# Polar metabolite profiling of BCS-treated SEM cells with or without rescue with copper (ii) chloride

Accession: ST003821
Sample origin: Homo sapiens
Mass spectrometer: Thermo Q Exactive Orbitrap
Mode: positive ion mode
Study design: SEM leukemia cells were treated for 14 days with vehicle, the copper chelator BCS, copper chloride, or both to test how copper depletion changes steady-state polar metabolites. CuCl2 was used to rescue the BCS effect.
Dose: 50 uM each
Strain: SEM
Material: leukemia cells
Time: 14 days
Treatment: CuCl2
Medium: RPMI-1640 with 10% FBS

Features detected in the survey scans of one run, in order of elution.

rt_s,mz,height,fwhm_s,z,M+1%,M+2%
385,113.060,7.5e4,15,-,-,-
385,165.091,7.1e4,10,-,-,-
385,601.069,7.0e4,10,-,-,-
385,195.138,6.2e4,44,-,-,-
387,118.065,2.4e5,27,-,-,-
387,631.048,2.3e5,46,-,-,-
387,328.010,1.2e5,91,-,-,-
387,151.058,9.0e4,15,-,-,-
387,186.149,8.0e4,44,-,-,-
387,135.080,7.8e4,22,-,-,-
387,222.112,6.8e4,18,-,-,-
387,552.045,6.5e4,7,-,-,-
388,104.053,7.9e5,22,-,-,-
388,140.044,5.8e5,22,-,-,-
388,137.045,5.5e5,21,-,-,-
388,146.060,3.9e5,21,-,-,-
388,155.075,2.8e5,22,-,-,-
388,157.071,2.8e5,24,-,-,-
388,722.505,2.6e5,134,-,-,-
388,144.081,2.6e5,18,-,-,-
388,159.092,2.1e5,19,-,-,-
388,186.076,1.7e5,70,-,-,-
388,132.081,1.6e5,16,-,-,-
388,254.084,1.4e5,62,-,-,-
388,108.060,8.1e4,18,-,-,-
388,403.303,8.0e4,18,-,-,-
388,421.320,7.6e4,46,-,-,-
388,187.097,7.3e4,16,-,-,-
390,107.065,2.2e5,24,-,-,-
390,212.091,1.0e5,10,-,-,-
390,170.060,9.6e4,15,-,-,-
390,157.064,7.4e4,15,-,-,-
390,277.200,6.9e4,28,-,-,-
390,179.107,6.7e4,13,-,-,-
390,125.023,6.7e4,16,-,-,-
391,440.942,1.7e5,56,-,-,-
391,632.041,1.1e5,49,-,-,-
391,140.053,6.5e4,12,-,-,-
393,123.055,1.9e5,22,-,-,-
393,838.904,1.2e5,40,-,-,-
394,111.059,9.7e4,21,-,-,-
394,198.113,7.9e4,38,-,-,-
394,123.040,7.4e4,66,-,-,-
394,518.981,7.0e4,49,-,-,-
394,202.144,6.7e4,33,-,-,-
396,308.117,1.0e5,25,-,-,-
397,457.303,1.3e5,61,-,-,-
397,370.166,1.1e5,71,-,-,-
398,185.128,5.1e5,82,-,-,-
398,518.256,2.4e5,63,1,34,-
398,438.219,1.8e5,112,-,-,-
398,170.117,1.8e5,44,-,-,-
398,217.082,1.7e5,18,-,-,-
398,435.218,1.1e5,61,-,-,-
398,301.089,8.8e4,22,-,-,-
398,161.096,7.7e4,59,-,-,-
400,444.378,6.4e5,111,-,-,-
400,721.502,5.5e5,84,-,-,-
400,461.358,3.3e5,74,1,31,-
400,286.248,1.2e5,118,-,-,-
400,412.388,9.9e4,58,-,-,-
400,115.123,8.4e4,61,-,-,-
400,337.013,8.4e4,37,-,-,-
400,410.372,7.7e4,30,-,-,-
400,723.508,7.1e4,34,-,-,-
400,330.336,6.9e4,24,-,-,-
400,368.162,6.3e4,28,-,-,-
401,118.123,1.7e5,16,-,-,-
401,385.008,9.1e4,36,-,-,-
401,221.138,6.3e4,22,-,-,-
401,305.141,6.1e4,30,-,-,-
401,151.009,6.0e4,9,-,-,-
403,178.123,3.1e5,18,-,-,-
403,189.993,1.2e5,41,-,-,-
403,540.964,1.1e5,40,-,-,-
403,247.226,5.9e4,15,-,-,-
404,396.996,1.0e5,68,-,-,-
404,279.093,7.9e4,38,-,-,-
404,337.051,6.9e4,24,-,-,-
404,279.180,6.8e4,16,-,-,-
406,372.991,3.9e5,46,1,19,-
406,375.006,3.2e5,43,1,19,-
406,782.955,2.4e5,31,1,36,30
406,111.055,2.2e5,16,-,-,-
406,820.913,1.0e5,37,-,-,-
406,282.119,9.2e4,13,-,-,-
407,462.986,1.3e5,37,-,-,-
407,805.941,9.7e4,28,-,-,-
407,319.037,6.9e4,25,-,-,-
407,188.165,6.6e4,9,-,-,-
407,351.045,6.5e4,18,-,-,-
409,90.091,4.6e5,16,-,-,-
409,134.081,2.8e5,19,-,-,-
409,441.003,1.2e5,55,-,-,-
409,173.117,6.1e4,25,-,-,-
410,320.045,8.5e4,27,-,-,-
410,287.048,7.5e4,24,-,-,-
410,236.073,7.2e4,43,-,-,-
410,123.014,6.5e4,28,-,-,-
412,173.165,5.3e5,12,-,-,-
412,215.139,1.6e5,96,-,-,-
412,150.091,1.2e5,10,-,-,-
412,198.124,6.3e4,10,-,-,-
412,388.965,6.2e4,28,-,-,-
413,304.050,6.2e5,38,-,-,-
413,235.080,1.1e5,63,-,-,-
413,504.035,8.0e4,27,-,-,-
415,113.107,4.7e5,18,-,-,-
415,148.097,3.1e5,21,-,-,-
415,441.269,1.6e5,106,-,-,-
415,210.100,8.1e4,49,-,-,-
415,129.147,7.8e4,15,-,-,-
415,503.230,6.2e4,15,-,-,-
416,181.028,3.3e5,27,-,-,-
416,445.382,1.7e5,74,-,-,-
416,302.243,1.4e5,120,-,-,-
416,183.061,1.2e5,24,-,-,-
416,154.134,1.1e5,33,-,-,-
416,141.139,8.0e4,13,-,-,-
416,420.035,7.3e4,21,-,-,-
416,543.271,6.5e4,16,-,-,-
416,159.149,6.5e4,7,-,-,-
416,450.340,6.1e4,25,-,-,-
418,345.086,4.6e5,15,1,25,-
418,130.086,2.7e5,34,-,-,-
418,196.004,1.9e5,24,-,-,-
418,386.988,1.7e5,22,-,-,-
418,374.986,1.3e5,31,-,-,-
418,424.944,9.6e4,24,-,-,-
418,124.024,7.4e4,22,-,-,-
418,598.076,7.1e4,15,-,-,-
419,804.938,2.5e5,36,-,-,-
419,750.981,1.0e5,22,-,-,-
419,367.092,9.9e4,19,-,-,-
419,143.107,6.8e4,30,-,-,-
421,408.970,3.1e5,21,1,20,-
421,772.964,2.2e5,19,-,-,-
421,481.112,1.0e5,25,-,-,-
421,218.987,9.7e4,16,-,-,-
421,206.077,6.7e4,19,-,-,-
422,165.051,7.0e5,24,-,-,-
422,129.066,5.0e5,13,-,-,-
422,140.002,2.3e5,25,-,-,-
422,142.035,1.9e5,22,-,-,-
422,167.048,1.0e5,19,-,-,-
422,124.024,9.0e4,7,-,-,-
424,241.079,4.0e5,9,-,-,-
424,116.107,1.3e5,41,-,-,-
424,154.977,8.1e4,15,-,-,-
425,213.059,1.5e5,15,-,-,-
425,458.124,1.5e5,9,-,-,-
425,410.968,8.9e4,10,-,-,-
425,157.134,8.7e4,12,-,-,-
425,142.134,7.8e4,16,-,-,-
427,257.063,7.2e5,7,-,-,-
427,199.060,6.4e5,9,-,-,-
427,348.993,6.1e5,9,-,-,-
427,754.978,5.0e5,7,1,42,-
427,244.081,4.0e5,13,-,-,-
427,217.071,3.4e5,9,-,-,-
427,229.082,3.4e5,9,-,-,-
427,285.058,3.3e5,10,-,-,-
427,252.108,3.1e5,9,-,-,-
427,172.060,3.0e5,13,-,-,-
427,784.953,2.9e5,13,-,-,-
427,226.071,2.7e5,10,-,-,-
427,732.999,2.6e5,7,-,-,-
427,168.065,2.5e5,10,-,-,-
427,141.066,2.3e5,10,-,-,-
427,413.140,2.3e5,9,-,-,-
427,433.137,2.2e5,7,-,-,-
427,143.045,2.1e5,7,-,-,-
427,281.005,1.9e5,9,-,-,-
427,703.023,1.9e5,7,-,-,-
427,258.108,1.9e5,7,-,-,-
427,239.106,1.7e5,7,-,-,-
427,213.087,1.7e5,9,-,-,-
427,227.103,1.6e5,12,-,-,-
427,227.064,1.6e5,6,-,-,-
427,199.071,1.5e5,9,-,-,-
427,776.960,1.5e5,7,-,-,-
427,144.066,1.5e5,15,-,-,-
427,248.076,1.5e5,6,-,-,-
427,383.057,1.5e5,6,-,-,-
427,112.039,1.4e5,81,-,-,-
427,153.066,1.4e5,12,-,-,-
427,198.076,1.3e5,15,-,-,-
427,188.092,1.3e5,10,-,-,-
427,267.108,1.2e5,7,-,-,-
427,198.087,1.2e5,6,-,-,-
427,371.191,1.1e5,9,-,-,-
427,806.935,1.1e5,13,-,-,-
427,230.113,1.0e5,9,-,-,-
427,79.021,9.5e4,82,-,-,-
427,132.066,8.0e4,30,-,-,-
428,189.087,7.6e5,9,-,-,-
428,154.050,7.5e5,10,-,-,-
428,174.040,6.2e5,10,-,-,-
428,171.076,5.6e5,10,-,-,-
428,184.060,4.8e5,10,-,-,-
